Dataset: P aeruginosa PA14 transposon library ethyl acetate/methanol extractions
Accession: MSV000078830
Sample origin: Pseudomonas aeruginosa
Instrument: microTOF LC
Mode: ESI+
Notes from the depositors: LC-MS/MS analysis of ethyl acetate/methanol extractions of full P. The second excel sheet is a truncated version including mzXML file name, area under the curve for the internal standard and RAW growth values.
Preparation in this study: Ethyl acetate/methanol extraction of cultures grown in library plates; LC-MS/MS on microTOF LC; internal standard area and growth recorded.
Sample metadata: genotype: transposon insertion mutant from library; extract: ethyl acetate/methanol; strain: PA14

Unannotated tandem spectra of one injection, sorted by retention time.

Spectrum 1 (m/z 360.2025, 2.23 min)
104.063 | 94 / 120.083 | 94 / 125.075 | 75 / 151.088 | 89 / 153.100 | 83 / 213.126 | 130 / 217.137 | 100 / 218.030 | 89 / 218.133 | 97 / 220.143 | 86 / 229.155 | 999 / 230.159 | 161 / 247.111 | 122 / 261.109 | 111 / 263.139 | 194 / 268.128 | 75 / 283.176 | 111 / 319.063 | 75

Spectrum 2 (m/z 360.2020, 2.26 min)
70.066 | 94 / 86.098 | 126 / 104.054 | 76 / 120.079 | 126 / 143.119 | 74 / 156.104 | 72 / 170.069 | 114 / 201.158 | 70 / 203.086 | 110 / 205.071 | 74 / 217.141 | 108 / 221.090 | 82 / 229.157 | 999 / 230.162 | 212 / 264.143 | 128 / 278.168 | 72 / 312.212 | 72 / 343.137 | 76

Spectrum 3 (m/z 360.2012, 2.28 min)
70.067 | 150 / 104.056 | 128 / 116.069 | 33 / 153.108 | 23 / 181.095 | 38 / 182.232 | 21 / 183.151 | 26 / 192.058 | 22 / 201.108 | 33 / 211.140 | 56 / 217.134 | 47 / 227.140 | 21 / 229.158 | 999 / 230.158 | 173 / 247.116 | 22 / 263.137 | 45

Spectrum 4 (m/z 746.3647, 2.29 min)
129.102 | 67 / 167.081 | 106 / 195.076 | 102 / 217.133 | 866 / 218.138 | 133 / 226.149 | 83 / 244.168 | 999 / 245.163 | 78 / 259.084 | 249 / 271.154 | 81 / 292.132 | 81 / 356.127 | 378 / 385.419 | 74 / 455.137 | 71 / 475.194 | 139 / 488.285 | 109 / 682.352 | 419 / 683.362 | 71

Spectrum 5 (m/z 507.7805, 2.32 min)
70.066 | 137 / 110.072 | 428 / 191.080 | 111 / 195.112 | 146 / 208.109 | 122 / 213.123 | 177 / 217.121 | 999 / 237.127 | 120 / 245.108 | 164 / 266.128 | 266 / 314.173 | 770 / 315.175 | 113 / 345.178 | 126 / 346.158 | 116 / 363.181 | 384 / 446.217 | 113 / 474.216 | 255 / 491.241 | 166

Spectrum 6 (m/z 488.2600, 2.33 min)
70.066 | 83 / 120.079 | 388 / 126.057 | 72 / 130.051 | 62 / 136.079 | 85 / 147.080 | 185 / 183.152 | 55 / 199.110 | 65 / 217.135 | 473 / 218.137 | 57 / 227.101 | 80 / 233.130 | 105 / 244.130 | 999 / 245.127 | 350 / 246.130 | 64 / 324.145 | 96 / 341.184 | 689 / 342.185 | 126

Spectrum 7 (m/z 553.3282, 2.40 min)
70.068 | 132 / 137.083 | 109 / 167.083 | 143 / 183.149 | 240 / 195.080 | 115 / 211.144 | 392 / 212.106 | 594 / 213.095 | 120 / 229.156 | 999 / 230.127 | 194 / 239.140 | 143 / 244.137 | 181 / 245.117 | 112 / 267.133 | 112 / 309.147 | 109 / 325.187 | 311 / 440.242 | 135 / 553.333 | 240

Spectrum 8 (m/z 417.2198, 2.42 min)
70.067 | 170 / 116.071 | 181 / 117.074 | 40 / 120.081 | 201 / 127.088 | 528 / 128.091 | 56 / 155.083 | 999 / 156.086 | 114 / 217.137 | 65 / 218.134 | 62 / 229.150 | 50 / 263.134 | 43 / 274.162 | 41 / 311.098 | 36 / 318.141 | 41 / 331.710 | 34 / 337.142 | 44 / 413.142 | 39

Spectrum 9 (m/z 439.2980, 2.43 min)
70.068 | 120 / 86.102 | 109 / 116.070 | 166 / 143.126 | 83 / 183.151 | 999 / 184.153 | 86 / 195.103 | 90 / 211.143 | 749 / 212.145 | 146 / 229.157 | 978 / 230.155 | 185 / 252.094 | 83 / 257.149 | 81 / 324.230 | 204 / 326.207 | 717 / 327.208 | 224 / 328.222 | 86 / 342.148 | 139

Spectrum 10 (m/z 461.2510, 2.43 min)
70.059 | 143 / 96.082 | 93 / 101.114 | 76 / 102.058 | 103 / 126.053 | 76 / 157.099 | 213 / 166.121 | 86 / 169.136 | 160 / 197.130 | 172 / 201.056 | 88 / 205.107 | 134 / 215.150 | 98 / 229.159 | 913 / 263.139 | 999 / 264.143 | 141 / 343.184 | 96 / 360.196 | 454 / 361.198 | 215

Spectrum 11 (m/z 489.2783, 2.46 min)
86.098 | 174 / 98.061 | 72 / 116.071 | 176 / 136.077 | 526 / 137.080 | 65 / 183.150 | 520 / 184.152 | 65 / 211.145 | 909 / 212.143 | 119 / 233.129 | 999 / 234.132 | 76 / 261.125 | 557 / 262.122 | 88 / 263.139 | 96 / 279.135 | 549 / 280.135 | 64 / 374.209 | 136 / 376.187 | 145

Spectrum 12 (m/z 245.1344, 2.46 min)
70.067 | 61 / 91.058 | 94 / 98.058 | 157 / 103.056 | 172 / 112.026 | 86 / 120.080 | 243 / 142.083 | 71 / 153.103 | 71 / 154.073 | 999 / 159.082 | 94 / 170.102 | 78 / 172.114 | 253 / 173.066 | 83 / 174.073 | 78 / 190.137 | 106 / 200.099 | 78 / 210.057 | 73 / 245.133 | 81

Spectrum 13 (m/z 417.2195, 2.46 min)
116.073 | 75 / 120.082 | 168 / 127.089 | 714 / 153.070 | 72 / 155.082 | 999 / 156.085 | 98 / 188.068 | 233 / 205.098 | 70 / 212.094 | 135 / 217.132 | 82 / 227.158 | 70 / 230.108 | 105 / 233.091 | 72 / 235.143 | 72 / 250.032 | 72 / 266.118 | 72 / 274.147 | 79 / 316.109 | 77

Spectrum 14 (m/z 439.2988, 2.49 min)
70.067 | 95 / 86.097 | 156 / 98.061 | 105 / 116.074 | 24 / 126.057 | 45 / 167.127 | 40 / 168.159 | 22 / 183.150 | 472 / 184.149 | 21 / 195.116 | 21 / 211.143 | 320 / 229.156 | 999 / 230.153 | 130 / 231.163 | 40 / 266.096 | 21 / 324.230 | 35 / 326.209 | 879 / 327.211 | 77

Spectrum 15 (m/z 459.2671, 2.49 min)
70.064 | 57 / 98.063 | 50 / 138.049 | 29 / 166.082 | 31 / 169.135 | 343 / 170.138 | 55 / 195.113 | 37 / 197.128 | 258 / 199.144 | 31 / 213.122 | 33 / 229.157 | 100 / 234.112 | 33 / 251.122 | 36 / 263.139 | 999 / 264.142 | 164 / 348.191 | 40 / 360.193 | 787 / 361.196 | 172

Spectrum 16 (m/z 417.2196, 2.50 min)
86.096 | 136 / 111.090 | 75 / 116.069 | 158 / 120.081 | 284 / 127.088 | 709 / 130.065 | 71 / 152.068 | 67 / 154.091 | 73 / 155.082 | 999 / 156.084 | 162 / 158.013 | 69 / 203.094 | 69 / 204.131 | 69 / 230.110 | 73 / 263.131 | 85 / 274.158 | 71 / 284.137 | 79 / 302.154 | 89

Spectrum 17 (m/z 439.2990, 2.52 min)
70.066 | 115 / 86.097 | 113 / 98.061 | 117 / 116.074 | 31 / 126.054 | 28 / 183.150 | 336 / 184.153 | 68 / 195.114 | 33 / 211.146 | 248 / 229.157 | 970 / 230.159 | 114 / 326.210 | 999 / 327.209 | 134

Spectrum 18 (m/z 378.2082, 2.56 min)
70.067 | 652 / 86.096 | 759 / 157.063 | 607 / 167.082 | 919 / 175.072 | 538 / 183.146 | 342 / 184.111 | 615 / 195.078 | 245 / 201.126 | 258 / 203.071 | 397 / 212.102 | 721 / 213.112 | 186 / 229.157 | 999 / 239.135 | 196 / 263.143 | 216 / 308.157 | 169 / 309.146 | 491 / 316.148 | 174

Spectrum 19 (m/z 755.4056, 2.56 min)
86.098 | 39 / 167.084 | 96 / 184.110 | 99 / 195.078 | 41 / 203.066 | 42 / 212.106 | 801 / 213.107 | 101 / 229.157 | 999 / 230.162 | 105 / 309.153 | 54 / 316.152 | 118 / 326.177 | 45 / 343.197 | 82 / 413.203 | 79 / 423.226 | 67 / 440.251 | 790 / 441.255 | 202 / 527.251 | 62

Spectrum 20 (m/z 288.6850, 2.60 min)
70.069 | 141 / 95.060 | 128 / 107.063 | 114 / 110.073 | 999 / 116.070 | 241 / 117.081 | 73 / 120.079 | 82 / 121.073 | 69 / 138.070 | 130 / 156.104 | 73 / 178.134 | 711 / 179.143 | 67 / 206.125 | 90 / 207.130 | 67 / 218.143 | 69 / 223.157 | 569 / 224.169 | 161 / 251.152 | 135

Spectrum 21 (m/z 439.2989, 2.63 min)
70.067 | 89 / 86.097 | 144 / 98.061 | 54 / 116.073 | 69 / 126.056 | 25 / 183.151 | 999 / 184.154 | 88 / 211.146 | 921 / 212.149 | 78 / 229.156 | 231 / 324.226 | 47 / 326.211 | 129 / 327.215 | 22

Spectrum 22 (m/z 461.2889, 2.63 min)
126.055 | 52 / 166.078 | 46 / 167.116 | 77 / 169.134 | 266 / 195.121 | 98 / 197.128 | 182 / 204.086 | 48 / 223.161 | 64 / 236.093 | 74 / 251.142 | 50 / 263.139 | 999 / 264.151 | 104 / 265.142 | 59 / 318.220 | 57 / 348.191 | 71 / 360.193 | 950 / 361.189 | 122 / 364.219 | 143

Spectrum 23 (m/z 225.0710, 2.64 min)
104.956 | 41 / 129.041 | 45 / 152.051 | 81 / 153.044 | 47 / 154.155 | 32 / 170.060 | 63 / 171.056 | 74 / 174.975 | 51 / 178.023 | 44 / 179.062 | 999 / 180.063 | 63 / 181.072 | 26 / 197.063 | 44 / 207.056 | 270 / 208.057 | 48 / 211.112 | 37 / 212.076 | 59 / 225.069 | 213

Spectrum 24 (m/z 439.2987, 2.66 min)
70.067 | 201 / 86.097 | 189 / 98.061 | 37 / 116.071 | 59 / 126.057 | 27 / 127.064 | 26 / 167.155 | 26 / 183.150 | 999 / 184.154 | 140 / 211.146 | 946 / 212.148 | 117 / 229.155 | 403 / 296.241 | 21 / 324.229 | 69 / 326.209 | 259 / 327.211 | 30

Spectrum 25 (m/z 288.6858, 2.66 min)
70.067 | 81 / 95.061 | 115 / 110.072 | 999 / 111.075 | 86 / 116.073 | 103 / 135.076 | 35 / 138.070 | 28 / 173.108 | 33 / 178.136 | 358 / 179.136 | 32 / 184.156 | 34 / 206.134 | 57 / 223.156 | 301 / 224.159 | 50 / 225.165 | 32 / 251.151 | 173 / 252.158 | 32 / 279.147 | 27

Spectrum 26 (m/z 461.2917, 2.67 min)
70.068 | 148 / 98.067 | 53 / 116.069 | 62 / 155.078 | 62 / 169.133 | 382 / 170.044 | 53 / 197.129 | 95 / 213.126 | 107 / 219.161 | 53 / 229.161 | 53 / 237.122 | 62 / 251.147 | 78 / 263.139 | 999 / 264.141 | 101 / 359.105 | 62 / 360.193 | 495 / 361.195 | 187 / 364.221 | 118

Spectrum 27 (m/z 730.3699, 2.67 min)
141.097 | 82 / 155.083 | 98 / 177.072 | 74 / 203.159 | 98 / 217.128 | 228 / 218.127 | 74 / 226.149 | 156 / 243.090 | 84 / 244.170 | 999 / 245.173 | 115 / 261.161 | 74 / 262.161 | 86 / 312.122 | 77 / 340.132 | 154 / 360.265 | 122 / 487.201 | 163 / 488.286 | 156 / 730.361 | 391

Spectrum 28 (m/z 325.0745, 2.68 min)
70.068 | 79 / 120.048 | 90 / 128.066 | 87 / 146.032 | 449 / 162.053 | 81 / 163.022 | 84 / 172.043 | 671 / 173.051 | 90 / 181.055 | 129 / 186.142 | 93 / 190.033 | 999 / 191.042 | 84 / 204.105 | 90 / 225.060 | 101 / 227.111 | 84 / 228.111 | 107 / 245.089 | 81 / 293.152 | 84

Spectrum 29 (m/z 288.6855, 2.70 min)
70.067 | 160 / 71.067 | 55 / 83.060 | 98 / 86.098 | 96 / 96.083 | 60 / 110.075 | 999 / 111.076 | 192 / 116.073 | 159 / 123.073 | 50 / 137.054 | 58 / 178.137 | 456 / 179.138 | 106 / 183.154 | 102 / 223.155 | 779 / 224.157 | 181 / 234.129 | 96 / 240.175 | 51 / 251.157 | 149

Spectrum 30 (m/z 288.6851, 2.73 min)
95.061 | 101 / 107.063 | 89 / 110.073 | 999 / 111.070 | 221 / 113.108 | 120 / 136.085 | 98 / 140.092 | 120 / 154.120 | 92 / 155.086 | 86 / 166.061 | 95 / 166.127 | 101 / 178.136 | 593 / 181.115 | 243 / 183.154 | 89 / 206.128 | 172 / 223.155 | 467 / 251.152 | 424 / 263.143 | 89
